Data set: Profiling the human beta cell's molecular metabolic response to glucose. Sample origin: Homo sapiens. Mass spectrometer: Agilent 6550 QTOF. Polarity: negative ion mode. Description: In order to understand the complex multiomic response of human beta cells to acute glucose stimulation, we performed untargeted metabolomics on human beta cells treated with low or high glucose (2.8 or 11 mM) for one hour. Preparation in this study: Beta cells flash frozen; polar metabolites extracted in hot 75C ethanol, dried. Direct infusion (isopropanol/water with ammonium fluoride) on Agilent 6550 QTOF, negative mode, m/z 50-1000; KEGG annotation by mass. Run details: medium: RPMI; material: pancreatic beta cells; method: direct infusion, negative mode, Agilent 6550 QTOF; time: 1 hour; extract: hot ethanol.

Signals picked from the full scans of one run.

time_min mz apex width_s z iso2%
0.12 475.189 4.1e5 4 1 10
0.12 539.159 2.1e5 4 1 -
0.12 757.252 8.7e4 4 - -
0.12 80.981 8.5e4 4 - -
0.12 406.125 5.7e4 4 - -
0.12 180.934 5.4e4 4 - -
0.12 798.581 4.9e4 4 1 -
0.12 428.107 4.5e4 9 - -
0.12 796.564 4.1e4 12 1 -
0.12 540.052 3.8e4 3 - -
0.12 824.596 3.5e4 4 - -
0.12 264.910 3.4e4 2 - -
0.12 741.570 2.1e4 4 - -
0.12 772.566 1.9e4 4 - -
0.13 497.172 1.2e6 10 1 14
0.13 259.074 9.5e5 11 1 5
0.13 279.080 8.9e5 12 1 5
0.13 237.228 4.1e5 10 - -
0.13 237.247 3.7e5 9 - -
0.13 237.071 3.6e5 9 1 -
0.13 321.067 3.6e5 11 - -
0.13 238.172 3.0e5 9 - -
0.13 363.055 2.9e5 10 1 -
0.13 240.091 2.6e5 10 - -
0.13 146.046 2.3e5 12 1 -
0.13 257.057 2.2e5 11 1 -
0.13 405.043 2.1e5 10 1 -
0.13 301.061 1.9e5 11 1 -
0.13 238.154 1.7e5 9 - -
0.13 513.145 1.6e5 8 1 17
0.13 168.028 1.6e5 10 - -
0.13 421.015 1.5e5 9 1 -
0.13 128.035 1.5e5 10 - -
0.13 581.147 1.4e5 4 1 -
0.13 555.130 1.4e5 9 1 37
0.13 447.031 1.3e5 9 - -
0.13 239.166 1.2e5 9 - -
0.13 623.135 9.8e4 9 - -
0.13 242.080 9.2e4 12 - -
0.13 564.343 8.6e4 10 1 -
0.13 885.548 8.3e4 8 1 26
0.13 385.037 8.2e4 9 - -
0.13 597.119 8.2e4 9 - -
0.13 489.019 8.0e4 9 - -
0.13 210.016 7.0e4 10 - -
0.13 102.056 6.6e4 11 - -
0.13 275.047 6.6e4 10 - -
0.13 639.107 6.5e4 9 - -
0.13 902.366 6.5e4 11 - -
0.13 235.075 6.3e4 11 - -
0.13 665.123 6.2e4 9 - -
0.13 147.030 6.1e4 9 - -
0.13 343.049 6.0e4 10 - -
0.13 531.007 5.8e4 9 - -
0.13 417.154 5.6e4 11 - -
0.13 160.842 5.1e4 8 - -
0.13 162.839 4.9e4 4 - -
0.13 774.602 4.8e4 6 1 -
0.13 681.095 4.8e4 9 - -
0.13 722.511 4.6e4 9 1 -
0.13 723.084 4.6e4 8 - -
0.13 750.541 4.4e4 9 1 -
0.13 427.025 4.4e4 9 - -
0.13 707.112 4.2e4 8 - -
0.13 172.036 4.1e4 10 - -
0.13 207.081 4.1e4 10 - -
0.13 359.020 4.0e4 8 - -
0.13 252.004 3.8e4 9 - -
0.13 815.211 3.7e4 8 - -
0.13 153.868 3.6e4 4 - -
0.13 241.091 3.5e4 9 - -
0.13 536.503 3.5e4 10 - -
0.13 742.537 3.1e4 12 - -
0.13 748.526 3.1e4 9 1 -
0.13 572.995 3.0e4 7 - -
0.13 193.065 3.0e4 9 - -
0.13 766.537 2.8e4 10 - -
0.13 820.563 2.8e4 9 1 -
0.13 599.115 2.8e4 9 - -
0.13 744.552 2.7e4 9 - -
0.13 776.558 2.5e4 11 - -
0.13 561.141 2.4e4 4 - -
0.13 155.866 2.4e4 3 - -
0.13 765.072 2.4e4 8 - -
0.13 773.532 2.3e4 9 - -
0.13 293.992 2.2e4 9 - -
0.13 778.574 2.2e4 12 - -
0.13 129.019 2.2e4 10 - -
0.13 219.081 2.1e4 10 - -
0.13 822.577 2.0e4 11 - -
0.13 884.712 1.9e4 3 - -
0.13 788.544 1.9e4 9 - -
0.13 804.589 1.9e4 13 - -
0.13 861.547 1.9e4 8 - -
0.13 862.552 1.7e4 9 - -
0.13 807.060 1.7e4 7 - -
0.13 752.557 1.7e4 4 - -
0.13 768.547 1.7e4 10 - -
0.13 747.516 1.6e4 8 - -
0.13 511.001 1.6e4 8 - -
0.13 883.534 1.5e4 4 - -
0.13 787.544 1.5e4 3 - -
0.13 746.510 1.5e4 5 - -
0.13 147.066 1.4e4 3 - -
0.13 132.030 1.3e4 10 - -
0.13 771.518 1.3e4 6 - -
0.13 857.518 1.3e4 4 - -
0.13 106.981 1.2e4 2 - -
0.14 374.250 1.5e6 15 - -
0.14 375.249 1.2e6 12 1 2
0.14 174.041 8.0e5 9 1 -
0.14 374.342 3.1e5 11 - -
0.14 191.020 2.5e5 8 1 -
0.14 337.038 2.3e5 9 1 33
0.14 379.027 1.7e5 9 1 27
0.14 228.940 1.5e5 9 - -
0.14 232.083 1.1e5 8 1 -
0.14 463.003 1.1e5 9 - -
0.14 504.991 9.0e4 9 - -
0.14 130.051 8.8e4 9 - -
0.14 197.808 7.0e4 3 - -
0.14 546.980 6.8e4 9 - -
0.14 195.811 5.4e4 4 - -
0.14 438.214 4.7e4 10 - -
0.14 88.040 4.2e4 9 - -
0.14 588.968 4.0e4 8 - -
0.14 111.009 3.7e4 8 - -
0.14 144.067 3.7e4 9 - -
0.14 199.805 3.5e4 6 - -
0.14 655.078 3.1e4 8 - -
0.14 739.055 3.1e4 8 - -
0.14 442.997 2.9e4 8 - -
0.14 317.033 2.9e4 9 - -
0.14 697.067 2.8e4 8 - -
0.14 101.024 2.4e4 9 - -
0.14 506.988 2.4e4 9 - -
0.14 657.075 1.9e4 8 - -
0.14 781.043 1.9e4 7 - -
0.14 209.154 1.7e4 10 - -
0.14 741.052 1.7e4 8 - -
0.14 145.014 1.6e4 9 - -
0.14 699.064 1.6e4 7 - -
0.14 548.976 1.6e4 8 - -
0.14 873.170 1.3e4 5 - -
0.16 237.182 6.7e5 11 - -
0.16 188.057 5.0e5 9 1 -
0.16 237.203 3.6e5 10 - -
0.16 405.171 2.3e5 11 - -
0.16 396.226 1.7e5 10 1 -
0.16 312.916 1.3e5 9 - -
0.16 394.997 1.0e5 7 - -
0.16 436.985 9.7e4 7 - -
0.16 478.974 7.0e4 9 - -
0.16 354.904 6.2e4 7 - -
0.16 438.982 5.7e4 7 - -
0.16 396.892 4.2e4 7 3 -
0.16 604.940 3.3e4 8 - -
0.16 564.947 2.7e4 8 - -
0.16 225.987 2.6e4 8 - -
0.16 230.067 2.3e4 7 - -
0.16 688.916 2.3e4 7 - -
0.16 454.186 2.2e4 9 - -
0.16 114.019 2.1e4 9 - -
0.16 749.504 2.1e4 9 - -
0.16 170.046 2.1e4 8 - -
0.16 672.944 2.1e4 8 - -
0.16 755.026 2.0e4 7 - -
0.16 832.847 1.9e4 5 - -
0.16 311.974 1.9e4 8 - -
0.16 664.895 1.8e4 6 - -
0.16 757.022 1.7e4 6 - -
0.16 526.974 1.7e4 8 - -
0.16 294.084 1.6e4 11 - -
0.16 458.969 1.6e4 6 - -
0.16 95.952 1.6e4 10 - -
0.16 648.924 1.6e4 6 - -
0.16 421.941 1.6e4 7 - -
0.16 372.873 1.6e4 6 - -
0.16 636.882 1.5e4 4 - -
0.16 818.546 1.5e4 7 - -
0.16 374.993 1.5e4 6 - -
0.16 684.598 1.5e4 5 - -
0.16 418.208 1.4e4 9 - -
0.16 361.017 1.4e4 6 - -
0.16 737.535 1.4e4 4 - -
0.16 464.275 1.4e4 5 - -
0.16 719.485 1.2e4 4 - -
0.17 410.223 1.4e6 11 - -
0.17 612.345 1.3e6 12 1 16
0.17 295.051 1.3e6 9 1 56
0.17 298.943 9.0e5 7 1 5
0.17 412.220 8.9e5 8 1 4
0.17 411.225 6.9e5 8 - -
0.17 283.264 6.1e5 11 1 3
0.17 92.928 5.0e5 6 - -
0.17 255.233 4.9e5 14 1 -
0.17 311.024 2.2e5 6 1 44
0.17 353.009 1.7e5 6 1 74
0.17 435.957 1.6e5 7 - -
0.17 328.888 1.4e5 8 - -
